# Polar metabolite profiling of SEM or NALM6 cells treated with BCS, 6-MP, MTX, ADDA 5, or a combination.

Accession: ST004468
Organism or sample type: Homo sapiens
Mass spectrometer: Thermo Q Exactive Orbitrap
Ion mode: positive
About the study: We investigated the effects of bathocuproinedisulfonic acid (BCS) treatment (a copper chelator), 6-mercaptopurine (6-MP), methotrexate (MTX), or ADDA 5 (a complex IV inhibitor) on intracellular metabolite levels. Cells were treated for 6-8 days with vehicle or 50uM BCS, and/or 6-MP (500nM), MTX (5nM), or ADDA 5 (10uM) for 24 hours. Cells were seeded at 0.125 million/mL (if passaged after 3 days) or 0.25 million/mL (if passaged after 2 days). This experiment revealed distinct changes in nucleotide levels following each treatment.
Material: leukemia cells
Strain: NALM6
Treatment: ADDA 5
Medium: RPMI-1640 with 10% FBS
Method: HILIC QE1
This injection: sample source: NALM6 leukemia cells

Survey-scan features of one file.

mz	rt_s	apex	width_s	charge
402.087	570	6.0e6	19	1
102.055	570	4.6e6	42	1
278.086	570	4.2e6	19	1
165.087	570	3.3e6	19	1
321.092	570	3.2e6	6	1
407.042	570	2.7e6	18	1
322.076	570	2.5e6	13	1
384.076	570	2.1e6	13	1
340.087	570	1.8e6	11	1
251.087	570	1.7e6	11	1
365.082	570	1.6e6	11	1
366.066	570	1.6e6	13	1
385.060	570	1.3e6	8	-
101.071	570	1.2e6	44	-
319.076	570	9.7e5	11	-
276.071	570	9.4e5	32	-
260.076	570	8.9e5	21	-
294.081	570	7.4e5	15	-
339.103	570	7.3e5	15	-
295.113	570	7.3e5	13	-
303.082	570	7.3e5	8	-
532.113	570	7.3e5	6	-
304.066	570	6.9e5	19	-
231.011	573	9.9e5	13	-
208.045	573	6.6e5	21	-
124.091	575	1.1e6	44	-
337.087	575	6.8e5	15	-
118.086	578	3.6e6	26	-
74.096	578	1.5e6	60	-
263.123	578	1.4e6	15	1
314.107	578	1.1e6	15	1
288.071	578	1.1e6	11	1
111.091	578	6.8e5	42	-
124.082	584	9.0e5	19	-
165.087	588	2.2e6	6	1
489.084	594	7.5e5	15	1
125.090	596	1.0e7	7	-
99.079	597	2.2e6	15	-
597.999	599	7.1e5	26	-
139.123	601	8.2e5	199	-
125.084	602	1.2e6	10	-
366.102	610	8.3e5	16	1
210.060	615	4.6e6	15	1
442.063	615	7.3e5	13	-
231.011	615	6.9e5	13	-
405.009	617	1.4e6	13	1
508.002	622	9.7e6	18	1
136.061	622	2.3e6	39	-
529.969	622	2.1e6	10	1
570.998	622	1.4e6	16	1
737.993	622	7.7e5	15	1
74.096	627	1.5e6	10	-
104.107	627	7.8e5	16	-
428.036	627	7.1e5	21	-
124.087	630	1.4e8	36	1
125.090	630	8.7e6	36	1
125.084	630	1.4e6	36	-
74.096	631	1.2e6	8	-
124.082	631	1.2e6	28	-
124.083	631	1.1e6	28	-
184.073	639	4.8e6	16	-
74.096	641	1.3e6	44	-
278.086	646	7.0e5	6	-
124.091	654	1.1e6	18	-
124.082	659	9.1e5	18	-
125.084	661	1.4e6	16	-
162.076	664	8.0e6	13	-
126.055	670	6.9e5	13	-
125.090	672	6.7e6	7	-
124.090	672	7.0e5	7	-
180.086	678	1.3e7	31	1
162.076	678	1.2e7	42	1
144.065	678	1.1e6	52	1
125.090	687	7.0e6	18	-
99.079	687	1.7e6	13	-
125.084	687	1.1e6	18	-
100.063	687	1.1e6	8	-
125.090	695	2.1e6	11	-
484.975	695	1.2e6	11	1
74.096	696	9.5e5	10	-
125.090	701	7.8e6	20	1
125.084	701	1.2e6	11	-
124.091	701	8.1e5	36	-
124.082	701	8.1e5	20	-
74.096	706	9.6e5	10	-
125.084	708	8.7e5	10	-
100.063	708	8.2e5	41	-
125.090	716	2.6e6	15	-
74.096	718	8.2e5	20	-
99.079	729	1.1e6	13	-
125.084	729	6.8e5	12	-
74.096	734	8.7e5	7	-
125.090	741	3.2e6	16	-
99.079	744	1.2e6	13	-
74.096	754	8.2e5	20	-
99.079	755	9.6e5	13	-
125.084	770	8.2e5	15	-
74.096	774	9.3e5	28	-
99.079	779	1.2e6	16	-
125.090	795	4.2e6	12	1
99.079	797	1.0e6	7	-
322.076	811	5.8e6	13	1
344.058	811	4.0e6	13	1
304.066	811	6.8e5	12	1
155.127	820	1.3e6	16	-
165.088	829	7.3e5	18	-
74.096	833	1.7e6	8	1
83.060	833	7.1e5	18	-
124.087	843	6.4e7	46	-
98.071	843	4.0e6	13	1
99.079	843	2.7e6	10	-
100.063	843	1.4e6	13	1
269.099	849	1.1e6	20	1
175.119	851	3.2e7	18	1
185.127	851	1.5e7	15	-
139.123	851	8.3e5	64	-
75.055	852	9.8e5	7	-
75.055	870	7.6e5	7	-
124.087	872	7.8e7	11	1
100.063	872	1.3e6	20	-
125.084	872	8.3e5	7	-
98.071	874	3.3e6	11	-
99.079	874	2.2e6	13	1
139.123	892	8.8e5	7	-
409.072	905	8.5e5	16	1
124.087	915	2.0e7	8	-
124.087	931	6.5e6	7	-
124.087	939	1.1e7	7	-
171.149	959	1.9e6	79	-
798.998	959	1.1e6	28	1
171.149	967	1.9e6	11	-
163.071	1020	2.2e6	34	1
